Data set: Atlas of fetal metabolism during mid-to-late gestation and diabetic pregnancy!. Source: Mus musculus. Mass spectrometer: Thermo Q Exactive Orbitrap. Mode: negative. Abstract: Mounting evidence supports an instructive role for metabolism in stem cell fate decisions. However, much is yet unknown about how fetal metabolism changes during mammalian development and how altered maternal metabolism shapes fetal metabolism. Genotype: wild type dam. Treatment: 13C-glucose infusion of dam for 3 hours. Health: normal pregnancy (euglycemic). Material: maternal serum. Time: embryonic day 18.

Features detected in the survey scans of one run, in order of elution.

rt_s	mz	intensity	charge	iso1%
1176	514.7985	1.4e4	-	-
1179	182.9374	7.2e4	-	-
1179	158.9424	4.6e4	-	-
1182	182.9903	8.3e4	-	-
1182	183.0295	7.2e4	-	-
1182	136.9605	1.8e4	-	-
1186	184.9881	2.7e4	-	-
1186	184.8942	2.5e4	-	-
1189	184.9305	2.3e4	-	-
1189	342.8713	2.2e4	-	-
1193	320.8894	2.8e4	-	-
1196	178.9740	3.7e4	-	-
1196	315.8839	3.4e4	-	-
1196	147.0283	1.5e4	-	-
1196	294.9224	1.4e4	-	-
1200	430.8714	1.8e4	-	-
1200	312.9023	1.4e4	-	-
1207	520.8064	2.7e4	-	-
1211	118.9499	3.1e4	-	-
1211	182.9797	2.2e4	-	-
1214	194.9630	2.9e4	-	-
1218	376.8588	7.2e4	-	-
1221	160.9632	3.7e4	-	-
1225	134.9839	8.8e4	-	-
1225	256.9011	3.0e4	-	-
1228	182.8962	8.0e4	-	-
1228	254.9296	3.5e4	-	-
1228	184.8922	2.7e4	-	-
1228	355.8765	2.4e4	-	-
1232	234.9436	5.2e4	-	-
1232	260.9223	2.2e4	-	-
1232	372.9130	1.9e4	-	-
1239	314.8846	1.9e5	-	-
1239	414.8431	6.4e4	1	27
1239	183.0301	5.8e4	-	-
1239	393.8608	1.7e4	-	-
1242	336.8665	7.7e4	-	-
1242	182.8983	6.7e4	-	-
1242	232.9483	4.0e4	-	-
1242	354.9018	2.1e4	-	-
